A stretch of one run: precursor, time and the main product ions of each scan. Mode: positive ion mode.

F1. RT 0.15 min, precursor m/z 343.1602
105.029 | 135
106.031 | 81
150.967 | 54
163.074 | 999
164.077 | 174
237.035 | 51
252.927 | 69
269.946 | 162
281.913 | 51
289.046 | 123
297.263 | 57
331.205 | 78
341.199 | 60
341.272 | 144

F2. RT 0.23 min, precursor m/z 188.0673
83.048 | 68
98.972 | 65
112.027 | 65
113.020 | 61
126.063 | 84
141.029 | 154
143.018 | 59
144.988 | 55
147.025 | 133
158.036 | 61
163.994 | 55
170.119 | 65
178.013 | 49
188.069 | 999

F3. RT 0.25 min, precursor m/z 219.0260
126.024 | 44
156.037 | 93
159.014 | 50
161.026 | 101
163.060 | 64
167.017 | 44
172.101 | 63
175.117 | 78
177.005 | 120
184.059 | 56
191.034 | 63
200.041 | 102
202.105 | 61
219.025 | 999

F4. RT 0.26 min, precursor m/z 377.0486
106.048 | 46
149.059 | 121
198.030 | 63
200.044 | 646
203.049 | 70
209.049 | 152
243.016 | 54
272.065 | 69
278.057 | 54
287.082 | 93
288.066 | 56
288.151 | 49
290.072 | 179
377.048 | 999

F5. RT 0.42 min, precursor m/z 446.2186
86.093 | 209
132.100 | 999
133.101 | 194
149.060 | 118
152.056 | 45
248.967 | 47
255.040 | 47
265.999 | 51
287.039 | 45
315.095 | 81
320.130 | 49
348.901 | 49
371.065 | 47
446.217 | 49

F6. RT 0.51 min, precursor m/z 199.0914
83.010 | 589
100.007 | 999
100.041 | 564
127.044 | 589
140.038 | 846
145.050 | 513
151.071 | 513
154.088 | 692
161.045 | 871
163.917 | 743
173.084 | 615
177.960 | 692
181.017 | 615
191.007 | 538

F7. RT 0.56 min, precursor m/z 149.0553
102.995 | 25
105.030 | 113
113.056 | 48
122.017 | 21
132.102 | 49
149.058 | 999

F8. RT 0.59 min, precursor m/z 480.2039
120.085 | 186
127.034 | 98
145.052 | 82
150.061 | 82
162.961 | 124
166.086 | 999
201.106 | 98
272.916 | 140
282.079 | 95
312.838 | 137
337.112 | 369
417.945 | 134
443.111 | 95
461.130 | 88

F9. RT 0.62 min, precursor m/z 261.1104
123.043 | 79
143.109 | 101
147.108 | 54
151.067 | 88
170.973 | 57
174.116 | 91
182.978 | 76
183.977 | 69
201.043 | 72
218.032 | 54
232.068 | 85
242.087 | 60
244.151 | 123
261.109 | 999

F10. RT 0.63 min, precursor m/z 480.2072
120.078 | 129
149.056 | 56
163.058 | 65
166.085 | 999
167.089 | 136
201.045 | 63
211.054 | 70
246.090 | 56
283.994 | 59
316.134 | 65
337.111 | 70
407.059 | 72
410.053 | 82
478.222 | 65

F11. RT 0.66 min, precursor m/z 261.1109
98.985 | 84
151.072 | 52
158.999 | 55
182.165 | 71
185.129 | 61
195.051 | 73
195.951 | 57
198.090 | 57
224.129 | 71
235.056 | 59
242.210 | 57
243.124 | 57
255.067 | 57
261.110 | 999

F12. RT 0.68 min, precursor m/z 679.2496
195.060 | 57
296.062 | 78
337.103 | 416
338.114 | 81
339.114 | 68
365.137 | 999
366.138 | 338
367.138 | 75
412.102 | 73
444.162 | 60
465.860 | 83
511.950 | 73
516.068 | 62
621.996 | 60

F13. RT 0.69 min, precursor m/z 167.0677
84.953 | 66
113.020 | 48
120.079 | 999
121.072 | 70
125.982 | 54
127.073 | 46
131.047 | 32
132.072 | 38
143.999 | 55
149.054 | 86
163.028 | 109
167.067 | 379

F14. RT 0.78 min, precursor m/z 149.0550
105.011 | 35
105.029 | 123
105.953 | 32
109.058 | 26
138.960 | 25
146.959 | 24
149.058 | 999

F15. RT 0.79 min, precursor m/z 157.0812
97.060 | 63
99.042 | 63
106.981 | 75
113.065 | 53
114.060 | 50
125.003 | 141
135.108 | 75
136.047 | 91
139.035 | 75
152.999 | 88
157.081 | 999

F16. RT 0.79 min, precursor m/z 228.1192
111.088 | 52
128.948 | 129
131.974 | 43
135.073 | 56
149.055 | 138
151.072 | 50
163.016 | 93
163.961 | 61
167.030 | 81
183.952 | 59
186.955 | 70
206.936 | 75
211.097 | 170
228.120 | 999

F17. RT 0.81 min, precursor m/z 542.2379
228.121 | 155
337.104 | 999
338.107 | 236
339.117 | 30

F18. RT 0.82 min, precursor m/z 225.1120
76.071 | 59
142.016 | 20
149.095 | 23
160.027 | 25
168.084 | 21
174.080 | 29
175.025 | 31
183.083 | 23
188.127 | 118
196.067 | 29
197.077 | 20
201.087 | 22
201.183 | 26
225.112 | 999

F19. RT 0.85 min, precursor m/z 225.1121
76.070 | 31
141.056 | 14
142.015 | 63
160.023 | 27
170.115 | 14
174.075 | 20
178.035 | 19
183.088 | 32
188.127 | 108
189.136 | 22
206.138 | 30
207.143 | 12
214.074 | 22
225.112 | 999

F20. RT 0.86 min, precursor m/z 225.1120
76.071 | 39
86.062 | 13
142.014 | 47
160.024 | 48
170.118 | 14
174.074 | 14
178.043 | 22
188.126 | 93
189.133 | 20
206.145 | 11
214.074 | 10
216.107 | 29
223.044 | 13
225.112 | 999

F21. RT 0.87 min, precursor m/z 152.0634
89.051 | 859
95.044 | 372
113.966 | 720
117.089 | 534
128.963 | 511
133.106 | 534
134.061 | 395
137.023 | 441
141.055 | 999
152.067 | 534

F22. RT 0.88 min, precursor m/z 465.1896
188.129 | 175
228.119 | 252
230.047 | 366
260.055 | 718
261.062 | 124
261.110 | 726
263.119 | 165
278.070 | 252
292.053 | 124
334.122 | 216
335.127 | 389
336.129 | 149
446.178 | 322
465.187 | 999

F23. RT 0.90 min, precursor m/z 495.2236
206.136 | 128
214.074 | 91
244.088 | 144
262.096 | 621
280.111 | 105
290.090 | 892
291.106 | 87
308.105 | 228
347.145 | 91
374.152 | 535
375.158 | 186
449.222 | 999
450.220 | 267
495.222 | 183

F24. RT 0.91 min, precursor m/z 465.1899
188.126 | 268
205.061 | 153
206.143 | 167
228.121 | 276
230.046 | 207
260.057 | 466
261.061 | 161
261.108 | 766
278.069 | 248
316.107 | 176
334.122 | 446
335.126 | 391
446.178 | 291
465.192 | 999

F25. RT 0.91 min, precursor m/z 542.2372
206.137 | 20
228.120 | 155
337.105 | 999
338.107 | 215
339.114 | 23

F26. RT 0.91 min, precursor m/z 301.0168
130.063 | 40
157.061 | 47
185.081 | 118
186.087 | 130
187.019 | 33
187.106 | 58
202.110 | 38
204.037 | 111
221.059 | 999
222.056 | 74
223.052 | 214
225.110 | 207
228.034 | 34
301.019 | 67

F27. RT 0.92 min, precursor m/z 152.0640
89.055 | 774
95.044 | 516
115.038 | 902
124.110 | 612
129.953 | 644
135.098 | 612
141.059 | 999
142.055 | 774
143.182 | 999
150.107 | 644

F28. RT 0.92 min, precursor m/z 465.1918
148.003 | 160
228.119 | 297
230.046 | 166
260.054 | 585
261.062 | 134
261.108 | 999
278.069 | 201
316.096 | 134
317.115 | 175
334.118 | 355
335.132 | 411
390.118 | 175
446.170 | 224
465.189 | 673

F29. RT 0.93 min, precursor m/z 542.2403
206.141 | 21
228.121 | 107
337.105 | 999
338.107 | 234
339.115 | 35
342.058 | 44

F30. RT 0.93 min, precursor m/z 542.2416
228.119 | 117
337.105 | 999
338.109 | 219
339.115 | 24

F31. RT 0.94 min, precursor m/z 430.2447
225.112 | 336
228.120 | 999
229.124 | 41
327.679 | 205
328.181 | 73

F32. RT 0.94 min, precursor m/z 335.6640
76.070 | 142
171.998 | 116
188.137 | 134
202.055 | 121
206.139 | 999
207.140 | 180
209.146 | 90
225.116 | 77
230.049 | 371
233.091 | 155
244.090 | 108
260.057 | 221
262.094 | 98
278.069 | 126

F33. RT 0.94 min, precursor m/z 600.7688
189.055 | 206
206.135 | 683
228.124 | 309
293.070 | 375
302.076 | 654
365.145 | 228
396.138 | 999
449.224 | 279
465.186 | 264
498.205 | 992
499.204 | 521
500.197 | 301
558.153 | 206
585.129 | 397

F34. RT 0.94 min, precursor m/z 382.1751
110.017 | 360
206.129 | 426
214.071 | 377
215.042 | 328
215.088 | 393
225.110 | 999
246.047 | 606
260.039 | 540
280.115 | 753
281.100 | 852
290.092 | 868
291.993 | 606
360.074 | 377
380.182 | 377

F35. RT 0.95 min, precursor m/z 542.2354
206.139 | 26
228.120 | 135
229.123 | 27
337.105 | 999
338.106 | 241
342.063 | 25

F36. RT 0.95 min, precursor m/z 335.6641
102.050 | 159
143.971 | 154
150.060 | 170
150.107 | 154
151.061 | 213
170.116 | 202
188.105 | 186
206.134 | 999
206.158 | 271
228.119 | 861
230.047 | 489
260.060 | 484
278.069 | 202
334.142 | 170

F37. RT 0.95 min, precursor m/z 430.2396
225.112 | 327
228.120 | 999
229.124 | 51
327.679 | 189
328.180 | 34

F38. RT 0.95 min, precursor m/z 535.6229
188.129 | 35
225.110 | 999
226.105 | 86
229.111 | 28
327.678 | 534
328.182 | 227
328.682 | 65
329.176 | 54
329.675 | 30
337.105 | 40
374.145 | 30
435.229 | 60
449.213 | 52
525.182 | 35

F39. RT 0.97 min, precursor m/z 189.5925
86.058 | 755
118.993 | 512
141.055 | 828
147.063 | 658
170.116 | 999
171.030 | 390
171.120 | 512
178.959 | 512

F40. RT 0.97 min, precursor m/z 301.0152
113.062 | 77
154.074 | 66
185.076 | 71
186.090 | 242
204.028 | 73
219.022 | 71
219.045 | 66
221.019 | 60
221.056 | 999
222.062 | 184
223.056 | 182
225.108 | 193
234.112 | 62
301.012 | 126

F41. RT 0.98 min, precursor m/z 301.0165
185.080 | 124
186.091 | 201
204.031 | 41
207.145 | 35
221.058 | 999
222.059 | 254
223.060 | 225
223.156 | 38
227.108 | 64
236.024 | 38
247.058 | 42
257.055 | 39
279.070 | 38
301.018 | 100

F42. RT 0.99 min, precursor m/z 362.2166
157.082 | 308
158.087 | 27
163.073 | 130
164.077 | 42
228.121 | 999
229.123 | 104

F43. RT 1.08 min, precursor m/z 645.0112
149.061 | 490
150.058 | 245
164.923 | 235
292.931 | 255
301.134 | 224
332.163 | 214
334.882 | 224
337.103 | 388
353.015 | 245
361.962 | 224
488.896 | 235
505.003 | 326
547.238 | 357
645.014 | 999

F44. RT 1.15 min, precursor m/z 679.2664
115.032 | 56
149.056 | 56
337.109 | 482
338.110 | 130
363.045 | 76
365.069 | 80
365.136 | 999
366.141 | 224
381.968 | 63
457.933 | 59
486.972 | 59
522.988 | 61
565.976 | 52
576.974 | 59

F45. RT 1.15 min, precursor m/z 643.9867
149.056 | 999
299.992 | 519
315.988 | 403
362.977 | 442
393.115 | 403
393.943 | 365
410.813 | 365
416.990 | 423
435.328 | 749
477.007 | 500
507.026 | 384
525.219 | 557
545.962 | 442
641.036 | 576

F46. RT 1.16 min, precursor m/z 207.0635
77.076 | 135
102.048 | 86
103.083 | 92
104.066 | 194
105.030 | 113
143.002 | 146
144.101 | 113
148.033 | 173
161.058 | 97
170.116 | 232
186.006 | 135
188.126 | 621
189.131 | 86
207.061 | 999

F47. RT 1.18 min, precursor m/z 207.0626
76.070 | 353
105.028 | 588
113.061 | 323
126.090 | 367
128.990 | 632
142.082 | 485
149.007 | 323
158.118 | 411
162.024 | 382
166.942 | 367
178.998 | 456
188.126 | 999
195.037 | 441
203.927 | 353

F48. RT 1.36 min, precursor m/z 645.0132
119.103 | 363
149.050 | 636
149.069 | 428
236.061 | 259
315.122 | 571
367.137 | 338
383.950 | 376
401.101 | 285
432.912 | 273
437.052 | 285
450.813 | 324
550.912 | 298
564.010 | 350
645.018 | 999

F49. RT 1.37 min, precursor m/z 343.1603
105.010 | 95
105.029 | 192
149.060 | 69
163.073 | 999
164.077 | 86
226.909 | 115
235.939 | 103
244.954 | 63
258.100 | 83
284.031 | 66
309.055 | 75
313.055 | 63
341.173 | 77
341.268 | 198

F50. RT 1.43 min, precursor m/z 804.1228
181.077 | 54
183.099 | 999
184.104 | 193
249.134 | 40
281.933 | 40
309.111 | 37
337.107 | 43
370.130 | 41
479.955 | 46
622.029 | 51
633.839 | 43
644.014 | 178
645.065 | 57
724.894 | 40

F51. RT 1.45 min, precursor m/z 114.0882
79.050 | 53
90.944 | 362
99.944 | 42
100.945 | 49
114.088 | 999

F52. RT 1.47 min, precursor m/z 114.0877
90.944 | 252
91.054 | 46
114.089 | 999

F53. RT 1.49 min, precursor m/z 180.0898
118.044 | 72
125.095 | 54
143.102 | 156
144.108 | 84
148.047 | 74
156.039 | 77
157.972 | 52
159.061 | 45
159.980 | 94
171.085 | 999
180.091 | 418

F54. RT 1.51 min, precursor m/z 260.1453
86.094 | 158
107.078 | 102
143.102 | 560
158.974 | 82
171.083 | 178
179.916 | 96
180.090 | 999
181.220 | 76
196.988 | 99
200.043 | 99
217.079 | 92
219.009 | 96
243.027 | 171
244.121 | 86

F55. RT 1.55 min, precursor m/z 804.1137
181.101 | 23
183.096 | 999
184.100 | 159
227.107 | 24
492.931 | 36
553.490 | 25
587.924 | 29
591.187 | 32
614.936 | 25
618.861 | 27
644.006 | 128
644.053 | 23
648.843 | 24
712.125 | 23

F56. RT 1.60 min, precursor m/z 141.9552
83.079 | 311
85.060 | 130
91.944 | 186
97.095 | 125
97.963 | 161
107.084 | 181
113.960 | 291
125.094 | 999
126.097 | 120
130.054 | 246
130.966 | 161
131.979 | 166
139.067 | 120
141.957 | 271

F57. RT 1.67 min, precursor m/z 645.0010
337.106 | 999
353.933 | 614
378.435 | 438
388.073 | 368
408.778 | 491
419.789 | 385
420.743 | 508
444.745 | 368
449.986 | 421
469.891 | 526
548.047 | 421
557.488 | 350
581.148 | 666
643.298 | 456

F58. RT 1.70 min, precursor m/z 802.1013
181.082 | 844
182.089 | 66
183.098 | 999
337.107 | 56
365.131 | 61
376.032 | 58
384.118 | 61
578.213 | 63
583.875 | 71
603.843 | 58
639.938 | 66
644.007 | 276
695.421 | 56
724.896 | 56

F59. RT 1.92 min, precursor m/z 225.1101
84.959 | 78
107.039 | 63
165.127 | 65
167.015 | 81
169.083 | 68
181.040 | 60
184.977 | 93
203.046 | 83
206.060 | 116
207.063 | 60
207.102 | 58
215.065 | 70
223.027 | 60
225.107 | 999

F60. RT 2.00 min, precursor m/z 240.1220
84.955 | 90
89.056 | 133
117.088 | 149
126.050 | 121
127.071 | 65
133.093 | 96
151.041 | 81
163.073 | 282
170.991 | 81
183.040 | 84
210.994 | 87
215.908 | 68
240.122 | 999

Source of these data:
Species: Homo sapiens
Mass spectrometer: maXis
Material: skin
Clinical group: healthy
Project: DrugMetabolism
